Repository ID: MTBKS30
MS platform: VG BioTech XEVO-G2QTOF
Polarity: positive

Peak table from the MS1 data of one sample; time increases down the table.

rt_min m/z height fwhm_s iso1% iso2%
4.54 365.137 2.2e2 3 - -
4.54 740.347 1.8e2 2 - -
4.54 583.234 1.4e2 1 - -
4.55 739.353 2.9e2 4 - -
4.55 109.100 1.5e2 2 - -
4.55 148.060 1.4e2 3 - -
4.55 471.259 1.3e2 2 - -
4.55 186.954 3.5e2 10 - -
4.55 143.038 2.0e2 3 - -
4.55 713.306 1.7e2 1 - -
4.55 119.085 1.7e2 2 - -
4.55 125.097 1.6e2 2 - -
4.55 110.019 4.5e2 4 - -
4.55 569.250 2.3e2 2 - -
4.55 552.227 1.9e2 2 - -
4.55 202.952 1.8e2 3 - -
4.55 233.118 1.5e2 1 - -
4.55 141.958 1.5e2 2 - -
4.56 373.231 2.9e2 3 - -
4.56 574.281 2.2e2 2 - -
4.56 389.128 2.1e2 1 - -
4.56 549.204 1.5e2 2 - -
4.56 308.087 1.3e2 2 - -
4.56 624.280 4.0e2 2 - -
4.56 568.225 1.5e2 1 - -
4.57 583.216 2.7e2 1 - -
4.57 102.012 2.1e2 8 - -
4.57 141.089 1.9e2 2 - -
4.57 407.297 1.7e2 2 - -
4.57 606.275 1.6e2 2 - -
4.57 569.241 3.2e2 3 - -
4.57 443.304 2.1e2 1 - -
4.57 169.976 3.8e2 11 - -
4.57 199.990 1.7e2 3 - -
4.57 407.283 1.2e2 1 - -
4.58 593.303 2.7e2 2 - -
4.58 624.299 2.5e2 2 - -
4.58 154.991 2.4e2 4 - -
4.58 778.360 2.1e2 1 - -
4.58 141.094 1.3e2 1 - -
4.58 443.320 3.4e2 1 - -
4.58 625.292 2.6e2 2 - -
4.58 584.229 2.6e2 1 44 -
4.58 130.007 3.4e2 7 - -
4.58 425.308 2.5e2 2 - -
4.58 184.984 2.0e2 2 - -
4.58 713.294 1.9e2 1 - -
4.58 171.150 1.3e2 2 - -
4.59 186.957 2.6e2 6 - -
4.59 551.217 2.3e2 2 - -
4.59 177.056 1.9e2 2 - -
4.59 184.988 1.5e2 2 - -
4.59 575.283 1.2e2 1 - -
4.59 163.038 3.0e2 1 - -
4.59 199.986 2.3e2 6 - -
4.59 153.129 1.5e2 1 - -
4.59 547.210 1.5e2 2 - -
4.59 199.031 1.2e2 1 - -
4.59 624.288 3.3e2 2 - -
4.59 128.952 3.1e2 3 - -
4.59 89.505 1.6e2 5 - -
4.59 159.062 1.6e2 2 - -
4.59 308.091 1.4e2 4 - -
4.60 451.253 1.6e2 4 - -
4.60 143.037 1.3e2 1 - -
4.60 167.068 2.0e2 2 - -
4.60 287.137 1.7e2 3 - -
4.60 553.242 1.6e2 4 - -
4.61 547.196 4.1e2 3 33 -
4.61 422.199 2.8e2 3 - -
4.61 111.519 1.3e2 4 - -
4.62 286.638 1.7e2 3 - -
4.64 568.229 1.4e2 5 - -
4.65 423.251 3.1e2 3 - -
4.65 139.111 1.9e2 4 - -
4.65 451.244 3.1e2 3 - -
4.65 423.255 2.7e2 4 - -
4.66 128.950 3.3e2 6 - -
4.66 244.092 2.1e2 4 - -
4.66 143.040 1.7e2 3 - -
4.66 405.261 2.0e2 2 - -
4.66 147.930 1.9e2 5 - -
4.66 90.507 1.4e2 2 - -
4.67 567.233 4.0e2 5 - -
4.67 182.987 2.9e2 1 - -
4.67 175.147 2.8e2 1 - -
4.67 443.309 2.1e2 1 - -
4.67 594.306 2.0e2 2 - -
4.67 407.288 2.0e2 1 - -
4.67 143.108 1.4e2 2 - -
4.67 397.130 1.7e2 3 - -
4.67 149.930 1.7e2 7 - -
4.67 197.116 1.6e2 4 - -
4.67 632.214 1.4e2 2 - -
4.67 441.295 3.9e2 1 - -
4.68 125.096 2.7e2 2 - -
4.68 207.066 1.6e2 2 - -
4.68 171.102 2.3e2 2 - -
4.68 425.303 2.2e2 2 - -
4.68 567.245 1.9e2 2 - -
